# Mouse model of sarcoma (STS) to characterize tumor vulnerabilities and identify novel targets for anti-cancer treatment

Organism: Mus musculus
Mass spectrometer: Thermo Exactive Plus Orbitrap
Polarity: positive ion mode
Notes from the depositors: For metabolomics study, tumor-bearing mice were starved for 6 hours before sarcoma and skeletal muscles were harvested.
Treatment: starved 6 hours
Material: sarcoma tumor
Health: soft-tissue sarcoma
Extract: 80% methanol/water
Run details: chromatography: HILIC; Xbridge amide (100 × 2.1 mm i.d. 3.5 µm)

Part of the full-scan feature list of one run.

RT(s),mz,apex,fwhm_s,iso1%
466,87.079,1.2e6,7,-
466,578.417,5.2e5,6,23
468,654.246,3.2e6,5,23
468,104.107,2.3e6,3,-
468,785.316,2.0e6,5,-
468,795.186,1.7e6,5,26
468,154.059,1.6e6,9,-
468,136.048,9.1e5,9,-
469,664.117,4.3e6,6,22
469,523.177,5.3e5,5,-
470,162.113,2.3e8,6,7
470,392.107,1.7e6,6,9
470,163.110,9.0e5,6,-
470,85.028,8.3e5,5,-
470,102.091,5.2e5,7,-
471,104.107,9.5e7,3,-
471,127.039,1.8e7,6,6
471,98.984,1.7e7,7,-
471,243.027,1.5e7,7,6
471,225.016,1.5e7,6,6
471,521.067,1.3e7,5,14
471,261.037,1.2e7,6,7
471,207.006,9.0e6,6,5
471,380.095,5.1e6,6,11
471,109.029,3.9e6,8,6
471,278.064,3.1e6,6,8
471,503.057,1.8e6,5,12
471,350.085,1.7e6,6,10
471,428.037,1.6e6,9,9
471,489.115,1.4e6,5,16
471,609.085,1.4e6,6,19
471,123.056,8.8e5,12,-
472,336.069,2.3e7,6,9
472,120.066,8.7e6,7,4
472,76.039,8.0e6,5,2
472,76.076,5.3e6,3,3
472,283.019,2.2e6,6,7
472,74.060,1.5e6,7,-
472,102.055,1.4e6,12,-
472,151.144,1.2e6,5,-
472,613.159,8.2e5,6,25
472,129.066,7.5e5,9,-
472,105.104,5.1e5,5,-
472,447.068,4.9e5,5,19
473,229.155,9.1e7,7,12
473,76.076,4.4e6,5,3
473,322.071,3.1e6,6,10
473,339.097,1.1e6,5,10
473,126.022,8.8e5,18,-
473,230.152,7.0e5,7,-
473,191.066,4.9e5,5,-
475,84.044,7.4e6,3,-
475,76.039,4.0e6,3,5
475,104.110,1.6e6,13,-
475,98.975,8.1e5,13,-
476,407.106,9.4e5,6,17
476,348.134,5.3e5,6,8
477,104.107,2.1e8,12,0
477,84.044,3.3e7,3,4
477,105.110,1.1e7,12,2
477,148.074,1.7e6,7,-
477,495.124,1.3e6,7,22
477,198.089,8.7e5,10,4
477,315.115,5.0e5,6,-
478,147.077,2.2e8,7,6
478,130.050,1.7e8,7,6
478,258.110,9.8e7,7,9
478,169.059,3.6e6,7,7
478,101.071,3.5e6,7,5
478,280.092,1.2e6,6,7
478,389.180,1.0e6,6,11
478,152.093,7.3e5,7,-
478,131.047,6.2e5,7,-
478,151.048,6.0e5,7,-
478,135.067,5.9e5,7,-
478,515.214,4.9e5,5,-
479,84.044,2.6e7,5,6
479,241.155,1.7e6,7,14
479,176.128,1.1e6,6,9
479,88.039,8.1e5,3,-
480,146.118,2.8e7,6,0
480,106.050,9.3e6,7,3
480,140.002,6.4e5,14,-
480,132.138,5.4e5,9,-
481,357.214,7.6e6,6,17
481,216.063,6.5e6,5,5
481,147.121,2.0e6,6,6
481,124.025,8.1e5,13,-
481,198.053,6.8e5,5,-
481,87.055,6.7e5,8,-
483,133.061,5.7e6,8,4
483,142.027,1.4e6,15,-
483,142.035,4.8e5,13,-
484,160.133,2.5e8,4,9
484,176.103,1.8e7,7,7
484,159.077,1.5e7,7,5
484,113.071,1.4e6,5,4
484,427.096,6.4e5,6,15
485,198.085,1.1e6,6,6
485,161.131,9.5e5,7,-
